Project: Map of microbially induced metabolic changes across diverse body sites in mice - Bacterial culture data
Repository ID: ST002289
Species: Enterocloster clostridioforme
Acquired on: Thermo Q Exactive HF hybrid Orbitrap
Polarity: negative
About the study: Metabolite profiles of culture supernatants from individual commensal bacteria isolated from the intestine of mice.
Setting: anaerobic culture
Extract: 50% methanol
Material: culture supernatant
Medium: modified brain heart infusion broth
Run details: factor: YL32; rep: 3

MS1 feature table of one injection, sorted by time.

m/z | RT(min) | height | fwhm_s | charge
388.117 | 5.21 | 2.2e4 | 4 | -
136.861 | 5.21 | 2.0e4 | 22 | -
371.088 | 5.21 | 1.8e4 | 4 | -
290.102 | 5.21 | 1.6e4 | 11 | -
215.085 | 5.21 | 1.5e4 | 4 | -
290.033 | 5.21 | 1.4e4 | 4 | -
243.134 | 5.21 | 1.3e4 | 13 | -
110.035 | 5.21 | 1.3e4 | 91 | -
395.049 | 5.21 | 1.2e4 | 4 | -
362.995 | 5.21 | 1.2e4 | 4 | -
423.909 | 5.21 | 1.2e4 | 4 | -
410.098 | 5.21 | 1.0e4 | 4 | -
386.986 | 5.22 | 3.3e4 | 4 | -
360.999 | 5.22 | 3.1e4 | 4 | -
284.124 | 5.22 | 2.9e4 | 11 | -
343.035 | 5.22 | 2.4e4 | 4 | -
405.004 | 5.22 | 2.3e4 | 4 | -
483.244 | 5.22 | 1.9e4 | 9 | -
353.997 | 5.22 | 1.2e4 | 4 | -
136.862 | 5.23 | 6.2e4 | 29 | -
182.056 | 5.23 | 1.9e4 | 6 | -
285.144 | 5.23 | 1.1e4 | 4 | -
137.046 | 5.23 | 1.1e4 | 6 | -
157.061 | 5.24 | 5.5e4 | 5 | -
455.213 | 5.24 | 1.8e4 | 5 | -
115.020 | 5.24 | 1.6e4 | 42 | -
190.949 | 5.27 | 2.2e4 | 50 | -
455.249 | 5.27 | 1.7e4 | 5 | -
185.027 | 5.27 | 1.5e4 | 11 | -
240.050 | 5.27 | 9.8e3 | 4 | -
575.200 | 5.27 | 9.4e3 | 4 | -
342.165 | 5.28 | 8.2e4 | 5 | 1
310.064 | 5.28 | 3.9e4 | 6 | -
102.933 | 5.28 | 2.1e4 | 22 | -
196.921 | 5.28 | 1.1e4 | 39 | -
129.019 | 5.29 | 5.3e4 | 6 | -
362.874 | 5.29 | 2.2e4 | 126 | -
334.116 | 5.29 | 1.4e4 | 4 | -
278.069 | 5.29 | 1.3e4 | 5 | -
111.008 | 5.29 | 1.3e4 | 6 | -
310.118 | 5.29 | 1.2e4 | 3 | -
366.126 | 5.29 | 1.1e4 | 5 | -
154.098 | 5.29 | 1.0e4 | 5 | -
327.093 | 5.29 | 9.7e3 | 5 | -
278.054 | 5.29 | 9.3e3 | 5 | -
320.121 | 5.29 | 9.1e3 | 6 | -
185.844 | 5.31 | 2.1e4 | 9 | -
85.029 | 5.31 | 2.0e4 | 5 | -
383.192 | 5.31 | 1.7e4 | 5 | -
227.049 | 5.31 | 1.0e4 | 4 | -
342.001 | 5.31 | 9.2e3 | 8 | -
162.838 | 5.32 | 8.1e4 | 13 | -
183.847 | 5.33 | 3.4e4 | 9 | -
263.102 | 5.33 | 1.8e4 | 8 | -
183.029 | 5.33 | 1.2e4 | 8 | -
150.916 | 5.33 | 9.7e3 | 60 | -
160.841 | 5.34 | 8.6e4 | 13 | -
390.165 | 5.34 | 3.9e4 | 4 | -
356.145 | 5.34 | 1.7e4 | 8 | -
165.891 | 5.34 | 9.8e3 | 10 | -
90.933 | 5.36 | 8.5e4 | 60 | -
441.233 | 5.36 | 8.4e4 | 6 | 1
331.107 | 5.36 | 8.2e4 | 26 | -
218.066 | 5.36 | 7.1e4 | 6 | 1
404.181 | 5.36 | 4.4e4 | 4 | 1
164.057 | 5.36 | 4.2e4 | 5 | -
254.066 | 5.36 | 3.6e4 | 8 | -
226.035 | 5.36 | 3.1e4 | 8 | -
374.129 | 5.36 | 1.6e4 | 56 | -
194.923 | 5.37 | 8.2e4 | 58 | -
148.918 | 5.37 | 8.1e4 | 59 | -
356.254 | 5.37 | 4.7e4 | 4 | 1
92.929 | 5.37 | 2.9e4 | 28 | -
136.894 | 5.37 | 2.3e4 | 37 | -
432.028 | 5.37 | 1.3e4 | 15 | -
148.938 | 5.37 | 1.2e4 | 53 | -
266.087 | 5.38 | 8.0e4 | 5 | 1
438.165 | 5.38 | 5.6e4 | 4 | 1
625.300 | 5.38 | 4.5e4 | 5 | 1
227.076 | 5.38 | 4.0e4 | 11 | -
271.102 | 5.38 | 1.0e4 | 7 | -
219.044 | 5.38 | 9.9e3 | 6 | -
217.047 | 5.39 | 4.0e4 | 7 | -
469.228 | 5.39 | 3.4e4 | 4 | 1
227.066 | 5.39 | 1.2e4 | 6 | -
157.013 | 5.41 | 2.6e4 | 7 | -
89.008 | 5.41 | 1.2e4 | 34 | -
321.074 | 5.41 | 1.2e4 | 6 | -
196.072 | 5.42 | 5.8e4 | 6 | -
250.059 | 5.42 | 1.5e4 | 5 | -
260.087 | 5.42 | 1.4e4 | 6 | -
113.024 | 5.42 | 1.4e4 | 9 | -
372.155 | 5.42 | 1.3e4 | 5 | -
239.139 | 5.42 | 1.0e4 | 6 | -
291.097 | 5.43 | 3.0e4 | 6 | -
415.164 | 5.43 | 1.9e4 | 4 | -
328.113 | 5.43 | 1.9e4 | 5 | -
282.069 | 5.43 | 1.6e4 | 6 | -
229.118 | 5.43 | 1.1e4 | 6 | -
417.173 | 5.43 | 1.0e4 | 5 | -
226.801 | 5.44 | 7.2e4 | 6 | -
382.100 | 5.44 | 6.1e4 | 3 | 1
595.271 | 5.44 | 2.9e4 | 4 | -
414.161 | 5.44 | 2.7e4 | 4 | -
463.179 | 5.44 | 2.5e4 | 5 | -
311.085 | 5.44 | 2.3e4 | 6 | -
381.150 | 5.44 | 2.2e4 | 6 | -
350.090 | 5.44 | 2.2e4 | 3 | -
199.804 | 5.44 | 2.1e4 | 5 | -
359.912 | 5.44 | 2.1e4 | 4 | -
293.994 | 5.44 | 2.0e4 | 6 | -
498.218 | 5.44 | 1.8e4 | 3 | -
334.116 | 5.44 | 1.6e4 | 4 | -
536.174 | 5.44 | 1.4e4 | 3 | -
206.012 | 5.44 | 1.1e4 | 3 | -
289.040 | 5.44 | 1.1e4 | 6 | -
599.219 | 5.44 | 1.1e4 | 3 | -
315.110 | 5.44 | 1.0e4 | 3 | -
460.043 | 5.44 | 9.5e3 | 3 | -
274.074 | 5.44 | 9.5e3 | 13 | -
617.253 | 5.44 | 9.4e3 | 3 | -
442.156 | 5.44 | 9.1e3 | 4 | -
201.821 | 5.45 | 8.7e4 | 2 | -
484.177 | 5.45 | 8.1e4 | 6 | 1
200.069 | 5.45 | 6.5e4 | 5 | -
298.996 | 5.45 | 6.2e4 | 6 | 1
257.030 | 5.45 | 5.6e4 | 6 | 1
345.092 | 5.45 | 5.4e4 | 5 | 1
345.001 | 5.45 | 4.8e4 | 6 | 1
283.032 | 5.45 | 4.7e4 | 6 | 1
197.807 | 5.45 | 4.6e4 | 5 | -
226.799 | 5.45 | 4.5e4 | 4 | -
171.040 | 5.45 | 4.0e4 | 11 | -
221.053 | 5.45 | 4.0e4 | 6 | -
326.983 | 5.45 | 4.0e4 | 4 | -
335.046 | 5.45 | 3.6e4 | 6 | 1
195.810 | 5.45 | 3.3e4 | 5 | -
228.797 | 5.45 | 3.1e4 | 5 | -
306.069 | 5.45 | 3.1e4 | 6 | -
102.933 | 5.45 | 2.7e4 | 34 | -
401.129 | 5.45 | 2.7e4 | 4 | -
361.909 | 5.45 | 2.4e4 | 3 | -
302.991 | 5.45 | 2.3e4 | 6 | -
560.234 | 5.45 | 2.1e4 | 3 | -
258.054 | 5.45 | 1.5e4 | 5 | -
455.070 | 5.45 | 1.3e4 | 5 | -
255.821 | 5.45 | 1.2e4 | 6 | -
273.001 | 5.45 | 1.2e4 | 6 | -
339.999 | 5.45 | 1.2e4 | 4 | -
366.983 | 5.45 | 1.1e4 | 6 | -
322.978 | 5.45 | 1.0e4 | 8 | -
475.217 | 5.45 | 1.0e4 | 4 | -
190.887 | 5.45 | 9.6e3 | 67 | -
400.147 | 5.45 | 9.2e3 | 3 | -
269.038 | 5.46 | 2.7e4 | 12 | -
629.265 | 5.46 | 2.1e4 | 3 | -
161.056 | 5.46 | 1.2e4 | 7 | -
118.050 | 5.46 | 1.2e4 | 8 | -
104.928 | 5.46 | 1.2e4 | 48 | -
412.988 | 5.46 | 9.3e3 | 5 | -
330.111 | 5.48 | 7.4e4 | 4 | 1
180.813 | 5.48 | 5.8e4 | 8 | -
182.810 | 5.48 | 2.0e4 | 7 | -
344.145 | 5.48 | 1.6e4 | 4 | -
206.788 | 5.48 | 1.1e4 | 5 | -
220.766 | 5.49 | 7.0e4 | 4 | -
180.812 | 5.49 | 5.7e4 | 7 | -
272.748 | 5.49 | 3.6e4 | 7 | -
226.760 | 5.49 | 2.9e4 | 4 | -
88.988 | 5.49 | 1.6e4 | 77 | -
146.906 | 5.49 | 1.2e4 | 5 | -
443.140 | 5.49 | 1.2e4 | 4 | -
274.055 | 5.50 | 8.4e4 | 7 | 1
305.080 | 5.50 | 6.2e4 | 5 | 1
328.150 | 5.50 | 4.3e4 | 6 | 1
204.790 | 5.50 | 2.8e4 | 5 | -
206.788 | 5.50 | 2.0e4 | 4 | -
171.029 | 5.50 | 1.7e4 | 7 | -
208.786 | 5.50 | 1.5e4 | 4 | -
148.904 | 5.50 | 1.3e4 | 7 | -
296.037 | 5.50 | 9.5e3 | 5 | -
260.997 | 5.50 | 9.3e3 | 7 | -
344.127 | 5.51 | 1.1e4 | 3 | -
187.860 | 5.51 | 1.0e4 | 9 | -
160.841 | 5.53 | 8.4e4 | 6 | -
162.838 | 5.53 | 7.4e4 | 7 | -
265.043 | 5.53 | 5.4e4 | 5 | 1
287.123 | 5.53 | 3.4e4 | 6 | 1
225.087 | 5.53 | 3.0e4 | 35 | 1
164.835 | 5.53 | 2.1e4 | 7 | -
185.844 | 5.53 | 2.1e4 | 11 | -
369.176 | 5.53 | 2.0e4 | 5 | -
290.102 | 5.53 | 1.7e4 | 7 | -
277.154 | 5.53 | 1.1e4 | 3 | -
183.847 | 5.54 | 3.8e4 | 7 | -
92.929 | 5.54 | 3.0e4 | 32 | -
222.043 | 5.54 | 1.1e4 | 5 | -
184.108 | 5.55 | 5.2e4 | 4 | -
139.984 | 5.55 | 2.1e4 | 5 | -
260.022 | 5.55 | 9.6e3 | 4 | -
89.009 | 5.55 | 9.2e3 | 39 | -
324.080 | 5.56 | 3.0e4 | 5 | -
243.134 | 5.56 | 2.2e4 | 9 | -
270.145 | 5.56 | 2.2e4 | 8 | -
526.232 | 5.56 | 2.2e4 | 5 | 1
385.150 | 5.56 | 2.0e4 | 5 | -
566.281 | 5.56 | 1.5e4 | 5 | -
269.124 | 5.56 | 1.2e4 | 4 | -
230.113 | 5.56 | 1.2e4 | 4 | -
174.040 | 5.58 | 8.3e4 | 7 | -
243.170 | 5.58 | 5.0e4 | 4 | 1
388.171 | 5.58 | 1.5e4 | 5 | -
443.192 | 5.58 | 9.2e3 | 5 | -
165.891 | 5.58 | 9.2e3 | 10 | -
196.072 | 5.59 | 8.5e4 | 5 | 1
282.069 | 5.59 | 3.5e4 | 6 | -
250.059 | 5.59 | 2.7e4 | 6 | -
299.098 | 5.59 | 2.3e4 | 5 | -
503.213 | 5.59 | 2.2e4 | 5 | -
125.035 | 5.59 | 1.2e4 | 5 | -
194.996 | 5.59 | 1.2e4 | 5 | -
113.035 | 5.59 | 1.0e4 | 6 | -
304.114 | 5.59 | 9.6e3 | 6 | -
252.056 | 5.59 | 9.4e3 | 5 | -
260.087 | 5.60 | 1.3e4 | 6 | -
351.092 | 5.60 | 1.3e4 | 11 | -
288.119 | 5.61 | 1.1e4 | 5 | -
410.225 | 5.61 | 9.5e3 | 5 | -
392.142 | 5.63 | 5.5e4 | 4 | 1
140.985 | 5.63 | 2.8e4 | 70 | -
375.139 | 5.63 | 1.5e4 | 11 | -
329.134 | 5.63 | 1.1e4 | 6 | -
156.877 | 5.63 | 1.1e4 | 20 | -
259.092 | 5.64 | 3.9e4 | 5 | -
82.946 | 5.64 | 1.8e4 | 4 | -
146.982 | 5.64 | 1.5e4 | 30 | -
406.137 | 5.64 | 1.1e4 | 3 | -
331.103 | 5.65 | 5.6e4 | 25 | 1
320.074 | 5.65 | 5.4e4 | 67 | -
130.929 | 5.65 | 1.2e4 | 4 | -
453.197 | 5.65 | 1.2e4 | 3 | -
609.286 | 5.65 | 1.1e4 | 3 | -
227.077 | 5.66 | 4.2e4 | 5 | -
291.097 | 5.66 | 4.0e4 | 5 | 1
433.112 | 5.66 | 1.1e4 | 3 | -
190.017 | 5.66 | 1.1e4 | 7 | -
306.106 | 5.66 | 1.1e4 | 4 | -
352.111 | 5.66 | 1.1e4 | 5 | -
227.048 | 5.68 | 4.1e4 | 4 | -
157.870 | 5.68 | 3.6e4 | 30 | 1
368.192 | 5.68 | 3.0e4 | 5 | -
453.208 | 5.68 | 2.8e4 | 5 | 1
188.055 | 5.68 | 2.4e4 | 6 | -
414.197 | 5.68 | 2.3e4 | 5 | -
404.169 | 5.68 | 2.2e4 | 5 | -
216.050 | 5.68 | 1.3e4 | 6 | -
425.202 | 5.69 | 5.4e4 | 5 | 1
376.149 | 5.69 | 4.0e4 | 4 | 1
263.102 | 5.69 | 2.1e4 | 6 | -
263.139 | 5.69 | 9.5e3 | 3 | -
425.239 | 5.70 | 2.9e4 | 5 | 1
305.097 | 5.70 | 1.2e4 | 9 | -
273.144 | 5.70 | 1.2e4 | 8 | -
173.056 | 5.72 | 5.3e4 | 8 | -
257.113 | 5.72 | 1.9e4 | 8 | -
249.805 | 5.72 | 1.4e4 | 18 | -
332.123 | 5.73 | 8.3e4 | 4 | 1
275.069 | 5.73 | 1.2e4 | 5 | -
227.076 | 5.74 | 5.4e4 | 12 | 1
260.915 | 5.74 | 4.1e4 | 49 | -
284.098 | 5.74 | 3.4e4 | 78 | -
185.949 | 5.74 | 2.2e4 | 9 | -
322.072 | 5.74 | 1.9e4 | 41 | -
159.866 | 5.74 | 1.4e4 | 31 | -
302.134 | 5.74 | 9.2e3 | 8 | -
180.876 | 5.75 | 7.6e4 | 30 | 1
217.047 | 5.75 | 6.7e4 | 17 | 1
166.054 | 5.75 | 6.5e4 | 71 | 1
332.099 | 5.75 | 6.4e4 | 61 | 1
84.990 | 5.75 | 6.3e4 | 14 | -
271.102 | 5.75 | 3.9e4 | 10 | 1
98.972 | 5.75 | 3.5e4 | 43 | -
262.910 | 5.75 | 1.4e4 | 50 | -
204.050 | 5.75 | 1.4e4 | 7 | -
179.879 | 5.75 | 1.3e4 | 27 | -
388.062 | 5.75 | 1.2e4 | 29 | -
159.040 | 5.75 | 1.1e4 | 13 | -
156.873 | 5.75 | 9.1e3 | 15 | -
112.051 | 5.77 | 2.8e4 | 5 | -
112.963 | 5.78 | 1.1e4 | 40 | -
157.025 | 5.79 | 3.4e4 | 6 | -
152.057 | 5.79 | 2.0e4 | 8 | -
267.090 | 5.79 | 1.5e4 | 17 | -
113.035 | 5.79 | 1.4e4 | 6 | -
308.983 | 5.79 | 1.3e4 | 17 | -
124.062 | 5.79 | 1.2e4 | 8 | -
432.028 | 5.79 | 1.2e4 | 7 | -
182.899 | 5.79 | 9.4e3 | 47 | -
157.872 | 5.80 | 3.9e4 | 7 | -
427.218 | 5.80 | 3.1e4 | 5 | 1
162.067 | 5.80 | 2.5e4 | 39 | -
362.134 | 5.80 | 2.2e4 | 4 | -
219.044 | 5.80 | 1.9e4 | 16 | -
295.140 | 5.80 | 1.4e4 | 5 | -
254.012 | 5.80 | 1.1e4 | 5 | -
355.161 | 5.80 | 9.7e3 | 8 | -
261.108 | 5.82 | 2.8e4 | 6 | -
198.076 | 5.82 | 1.3e4 | 5 | -
138.859 | 5.82 | 1.1e4 | 33 | -
374.210 | 5.82 | 1.1e4 | 7 | -
410.153 | 5.82 | 1.0e4 | 4 | -
269.149 | 5.82 | 9.8e3 | 6 | -
426.234 | 5.82 | 9.1e3 | 6 | -
369.176 | 5.83 | 2.9e4 | 5 | 1
378.163 | 5.83 | 1.5e4 | 5 | -
468.244 | 5.83 | 1.3e4 | 8 | -
273.108 | 5.83 | 1.1e4 | 8 | -
359.084 | 5.84 | 6.4e4 | 4 | 1
425.239 | 5.84 | 6.1e4 | 5 | 1
438.111 | 5.84 | 4.0e4 | 6 | 1
158.045 | 5.84 | 1.3e4 | 8 | -
137.986 | 5.84 | 1.2e4 | 7 | -
427.071 | 5.84 | 1.2e4 | 4 | -
437.027 | 5.84 | 1.1e4 | 3 | -
327.074 | 5.84 | 1.1e4 | 4 | -
439.290 | 5.84 | 1.0e4 | 13 | -
136.862 | 5.85 | 8.4e4 | 33 | -
328.186 | 5.85 | 3.0e4 | 5 | 1
376.150 | 5.85 | 2.5e4 | 5 | -
262.038 | 5.85 | 1.0e4 | 5 | -
260.040 | 5.85 | 1.0e4 | 8 | -
189.051 | 5.87 | 3.5e4 | 5 | -
392.142 | 5.87 | 2.5e4 | 6 | 1
404.144 | 5.87 | 1.4e4 | 4 | -
333.129 | 5.87 | 1.4e4 | 6 | -
227.077 | 5.88 | 3.3e4 | 6 | -
350.132 | 5.88 | 2.8e4 | 5 | -
136.861 | 5.88 | 2.5e4 | 25 | -
145.941 | 5.88 | 2.2e4 | 31 | -
187.072 | 5.88 | 1.9e4 | 8 | -
146.045 | 5.88 | 1.8e4 | 7 | -
316.096 | 5.88 | 1.7e4 | 4 | -
428.074 | 5.88 | 1.2e4 | 5 | -
178.919 | 5.88 | 1.0e4 | 20 | -
372.139 | 5.88 | 9.4e3 | 8 | -
396.137 | 5.89 | 3.7e4 | 5 | 1
376.222 | 5.89 | 2.2e4 | 5 | -
364.126 | 5.89 | 1.4e4 | 5 | -
296.064 | 5.89 | 1.4e4 | 23 | -
360.122 | 5.90 | 1.4e4 | 5 | -
316.165 | 5.90 | 1.3e4 | 4 | -
326.109 | 5.90 | 1.2e4 | 5 | -
429.161 | 5.90 | 1.2e4 | 5 | -
138.906 | 5.90 | 1.1e4 | 23 | -
309.080 | 5.90 | 1.0e4 | 5 | -
403.160 | 5.90 | 9.6e3 | 4 | -
277.069 | 5.90 | 9.4e3 | 5 | -
374.207 | 5.92 | 3.9e4 | 28 | -
430.027 | 5.92 | 3.7e4 | 27 | -
240.910 | 5.92 | 2.2e4 | 30 | -
170.870 | 5.92 | 1.2e4 | 20 | -
256.935 | 5.92 | 1.1e4 | 21 | -
356.145 | 5.93 | 7.1e4 | 5 | 1
101.980 | 5.93 | 1.9e4 | 29 | -
94.995 | 5.93 | 1.5e4 | 4 | -
154.995 | 5.93 | 1.1e4 | 37 | -
189.931 | 5.94 | 3.4e4 | 29 | -
185.949 | 5.94 | 3.0e4 | 20 | -
182.896 | 5.94 | 2.5e4 | 26 | -
124.001 | 5.94 | 1.9e4 | 24 | -
126.880 | 5.94 | 9.4e3 | 11 | -
87.008 | 5.96 | 9.1e4 | 27 | -
180.899 | 5.96 | 8.1e4 | 26 | -
439.218 | 5.96 | 1.9e4 | 5 | -
634.268 | 5.96 | 1.6e4 | 3 | -
253.936 | 5.96 | 9.9e3 | 14 | -
399.187 | 5.96 | 9.2e3 | 9 | -
334.150 | 5.97 | 7.8e4 | 5 | 1
235.925 | 5.97 | 6.0e4 | 92 | -
339.166 | 5.97 | 2.5e4 | 6 | -
285.111 | 5.97 | 2.2e4 | 5 | -
338.857 | 5.97 | 1.9e4 | 29 | -
215.066 | 5.97 | 1.7e4 | 8 | -
482.260 | 5.97 | 1.6e4 | 5 | -
342.129 | 5.97 | 1.4e4 | 5 | -
269.130 | 5.97 | 1.2e4 | 3 | -
539.246 | 5.97 | 1.0e4 | 3 | -
516.181 | 5.98 | 3.2e4 | 5 | 1
100.953 | 5.98 | 1.1e4 | 29 | -
92.920 | 5.98 | 1.0e4 | 27 | -
250.132 | 5.98 | 1.0e4 | 5 | -
144.977 | 5.98 | 9.9e3 | 42 | -
129.019 | 5.99 | 7.4e4 | 5 | -
262.092 | 5.99 | 2.4e4 | 6 | -
243.097 | 5.99 | 1.4e4 | 7 | -
215.032 | 5.99 | 1.1e4 | 7 | -
228.062 | 6.01 | 4.6e4 | 5 | -
173.008 | 6.01 | 4.2e4 | 5 | -
136.909 | 6.01 | 4.0e4 | 26 | -
463.179 | 6.01 | 2.9e4 | 4 | 1
